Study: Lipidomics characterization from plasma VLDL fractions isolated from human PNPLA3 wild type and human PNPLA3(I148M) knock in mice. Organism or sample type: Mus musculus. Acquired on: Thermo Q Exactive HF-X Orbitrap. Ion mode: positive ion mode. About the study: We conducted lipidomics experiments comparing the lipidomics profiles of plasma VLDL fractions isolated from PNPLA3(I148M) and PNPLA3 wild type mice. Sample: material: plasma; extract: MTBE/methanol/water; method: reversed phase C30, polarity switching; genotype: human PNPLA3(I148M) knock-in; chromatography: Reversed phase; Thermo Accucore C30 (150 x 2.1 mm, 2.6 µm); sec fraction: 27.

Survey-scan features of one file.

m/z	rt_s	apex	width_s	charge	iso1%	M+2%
291.254	1225	1.6e5	7	-	-	-
619.596	1225	3.1e5	100	-	-	-
226.099	1225	2.3e5	160	-	-	-
766.717	1225	1.6e5	8	-	-	-
868.739	1228	5.4e5	6	1	55	-
743.678	1228	2.1e5	38	-	-	-
969.816	1228	2.0e5	9	-	-	-
204.160	1228	2.0e5	206	-	-	-
327.178	1228	1.9e5	299	-	-	-
340.332	1228	1.9e5	44	-	-	-
214.180	1228	1.8e5	15	-	-	-
477.478	1228	1.7e5	5	-	-	-
1022.817	1229	5.3e5	6	1	77	-
967.716	1229	4.9e5	6	-	-	-
968.719	1229	4.9e5	5	-	-	-
1014.830	1229	3.2e5	3	-	-	-
717.614	1229	2.3e5	95	-	-	-
202.144	1229	1.7e5	32	-	-	-
919.758	1229	1.7e5	6	-	-	-
281.172	1229	1.6e5	10	-	-	-
236.691	1230	4.8e5	5	-	-	-
832.740	1230	4.0e5	5	1	64	-
947.906	1230	3.3e5	7	-	-	-
236.699	1230	3.3e5	4	-	-	-
236.942	1230	3.1e5	5	-	-	-
231.135	1230	2.8e5	124	-	-	-
931.917	1230	2.7e5	6	-	-	-
1013.829	1230	2.6e5	5	-	-	-
224.813	1230	2.5e5	16	-	-	-
1000.816	1230	2.4e5	4	-	-	-
240.171	1230	2.2e5	145	-	-	-
390.298	1230	2.1e5	129	-	-	-
219.086	1230	2.0e5	191	-	-	-
319.284	1230	2.0e5	286	-	-	-
637.625	1230	1.8e5	29	-	-	-
221.101	1230	1.8e5	9	-	-	-
373.183	1230	1.8e5	67	-	-	-
668.618	1230	1.8e5	11	-	-	-
240.108	1230	1.7e5	13	-	-	-
941.793	1231	8.8e5	7	1	58	28
908.771	1231	5.9e5	10	1	57	-
963.814	1231	2.9e5	5	1	87	-
230.438	1231	2.9e5	4	-	-	-
951.886	1231	2.8e5	4	-	-	-
230.195	1231	2.7e5	5	-	-	-
875.757	1231	2.5e5	31	-	-	-
338.217	1231	1.8e5	24	-	-	-
281.233	1231	1.7e5	12	-	-	-
968.917	1232	7.5e5	5	1	69	-
941.701	1232	6.2e5	7	1	52	-
230.187	1232	3.8e5	6	-	-	-
987.813	1232	3.3e5	5	1	93	100
976.802	1232	2.4e5	5	-	-	-
806.724	1232	2.1e5	10	-	-	-
1039.950	1232	1.9e5	4	-	-	-
751.633	1232	1.7e5	10	-	-	-
973.866	1232	3.6e5	7	1	61	-
254.124	1232	2.8e5	123	-	-	-
246.120	1232	2.5e5	44	-	-	-
265.239	1232	2.5e5	316	-	-	-
294.155	1232	2.2e5	111	-	-	-
261.242	1232	1.8e5	70	-	-	-
240.115	1233	5.1e5	208	-	-	-
1071.939	1233	1.6e5	20	-	-	-
760.666	1234	4.3e5	116	-	-	-
989.865	1234	2.2e5	7	-	-	-
858.755	1235	7.2e5	10	1	78	39
885.774	1235	3.6e5	10	-	-	-
978.761	1235	2.1e5	19	-	-	-
686.440	1235	1.8e5	4	-	-	-
279.106	1236	2.9e5	118	-	-	-
863.711	1236	2.1e5	4	-	-	-
210.160	1236	1.9e5	289	-	-	-
233.079	1237	3.3e5	388	-	-	-
281.159	1237	2.1e5	9	-	-	-
437.193	1237	2.0e5	12	-	-	-
443.334	1238	3.2e5	331	-	-	-
311.256	1239	1.8e5	36	-	-	-
323.183	1239	1.7e5	9	-	-	-
814.715	1239	1.6e5	10	-	-	-
934.787	1239	4.5e5	9	1	86	-
990.825	1239	2.6e5	4	-	-	-
213.171	1239	1.9e5	10	-	-	-
221.101	1239	1.7e5	8	-	-	-
356.285	1239	1.7e5	15	-	-	-
943.717	1240	5.7e5	7	1	52	-
230.691	1240	3.2e5	6	-	-	-
230.699	1240	2.3e5	4	-	-	-
230.942	1240	2.1e5	7	-	-	-
268.140	1240	2.1e5	50	-	-	-
966.832	1240	1.8e5	3	-	-	-
261.196	1240	1.8e5	9	-	-	-
761.673	1240	1.8e5	6	-	-	-
294.939	1240	1.7e5	17	-	-	-
432.238	1240	1.7e5	23	-	-	-
210.179	1240	1.7e5	5	-	-	-
908.771	1241	6.0e5	5	1	77	-
207.085	1241	3.3e5	38	-	-	-
341.157	1241	1.7e5	9	-	-	-
917.700	1242	3.2e5	10	1	92	-
963.813	1242	2.5e5	5	1	92	-
224.188	1242	2.4e5	8	-	-	-
224.194	1242	2.1e5	8	-	-	-
226.130	1242	1.9e5	30	-	-	-
224.439	1242	1.7e5	5	-	-	-
765.720	1242	1.6e5	10	-	-	-
998.817	1243	8.1e5	10	1	80	28
794.723	1243	4.8e5	8	1	51	-
269.161	1243	2.1e5	196	-	-	-
323.145	1244	1.8e5	25	-	-	-
269.172	1245	2.8e5	386	-	-	-
337.234	1245	2.1e5	232	-	-	-
204.159	1245	1.8e5	6	-	-	-
311.145	1245	1.7e5	11	-	-	-
989.863	1246	2.4e5	11	-	-	-
483.272	1246	2.3e5	37	-	-	-
213.087	1246	2.3e5	16	-	-	-
960.802	1246	2.2e5	3	-	-	-
542.427	1246	1.9e5	17	-	-	-
996.801	1246	1.8e5	4	-	-	-
378.321	1246	1.7e5	5	-	-	-
1043.842	1246	1.7e5	16	-	-	-
705.591	1246	1.6e5	16	-	-	-
369.351	1246	5.6e5	14	-	-	-
215.114	1246	5.1e5	277	-	-	-
415.303	1246	3.2e5	321	-	-	-
276.119	1246	2.6e5	383	-	-	-
331.209	1246	1.6e5	18	-	-	-
738.604	1247	6.1e5	6	1	61	-
825.695	1247	4.5e5	7	1	47	-
237.133	1247	2.4e5	247	-	-	-
265.166	1247	2.3e5	160	-	-	-
452.358	1247	2.3e5	23	-	-	-
891.776	1247	1.8e5	9	-	-	-
214.180	1247	1.8e5	4	-	-	-
271.227	1248	3.7e5	111	-	-	-
313.117	1248	2.3e5	40	-	-	-
309.203	1248	2.0e5	32	-	-	-
268.102	1248	1.9e5	68	-	-	-
266.197	1248	1.8e5	37	-	-	-
791.690	1248	1.8e5	26	-	-	-
240.108	1248	1.7e5	15	-	-	-
240.153	1248	1.7e5	17	-	-	-
432.280	1248	1.5e5	23	-	-	-
954.813	1249	2.9e5	6	-	-	-
309.130	1249	2.2e5	47	-	-	-
533.541	1249	1.8e5	7	-	-	-
341.193	1249	1.7e5	17	-	-	-
919.716	1250	6.1e5	6	1	40	-
224.691	1250	4.9e5	6	-	-	-
871.758	1250	4.7e5	5	-	-	-
966.828	1250	4.1e5	6	-	-	-
752.521	1250	3.6e5	49	-	-	-
224.698	1250	3.4e5	6	-	-	-
224.942	1250	3.4e5	4	-	-	-
589.603	1250	3.4e5	76	-	-	-
277.141	1250	3.2e5	185	-	-	-
224.949	1250	2.8e5	4	-	-	-
255.085	1250	2.8e5	379	-	-	-
307.249	1250	2.6e5	40	-	-	-
202.138	1250	2.6e5	53	-	-	-
438.227	1250	2.5e5	13	-	-	-
294.155	1250	2.4e5	33	-	-	-
249.171	1250	2.2e5	281	-	-	-
469.393	1250	2.1e5	21	-	-	-
291.254	1250	2.0e5	11	-	-	-
311.183	1250	1.9e5	22	-	-	-
215.175	1250	1.9e5	7	-	-	-
279.144	1250	1.7e5	7	-	-	-
261.196	1250	1.7e5	19	-	-	-
939.812	1251	7.3e5	6	-	-	-
910.787	1251	6.7e5	14	1	61	-
965.828	1251	4.0e5	6	-	-	-
415.211	1251	2.9e5	130	-	-	-
241.096	1251	2.9e5	109	-	-	-
289.162	1251	2.8e5	183	-	-	-
281.122	1251	2.7e5	143	-	-	-
240.170	1251	2.3e5	21	-	-	-
268.176	1251	2.2e5	129	-	-	-
1071.940	1251	2.1e5	11	-	-	-
265.202	1251	2.1e5	275	-	-	-
325.198	1251	2.1e5	25	-	-	-
217.120	1251	1.7e5	20	-	-	-
218.188	1252	8.4e5	6	-	-	-
940.813	1252	7.4e5	6	1	78	-
928.799	1252	6.6e5	5	1	55	-
915.813	1252	6.4e5	6	1	54	-
884.771	1252	6.3e5	8	1	48	-
218.195	1252	5.9e5	6	-	-	-
218.439	1252	5.1e5	6	-	-	-
1029.881	1252	4.1e5	5	1	89	-
229.199	1252	3.6e5	289	-	-	-
218.445	1252	3.6e5	6	-	-	-
914.813	1252	3.5e5	6	-	-	-
993.780	1252	3.2e5	4	-	-	-
991.769	1252	3.0e5	6	-	-	-
913.798	1252	2.7e5	10	-	-	-
241.129	1252	2.5e5	122	-	-	-
408.332	1252	2.1e5	37	-	-	-
339.177	1252	1.9e5	44	-	-	-
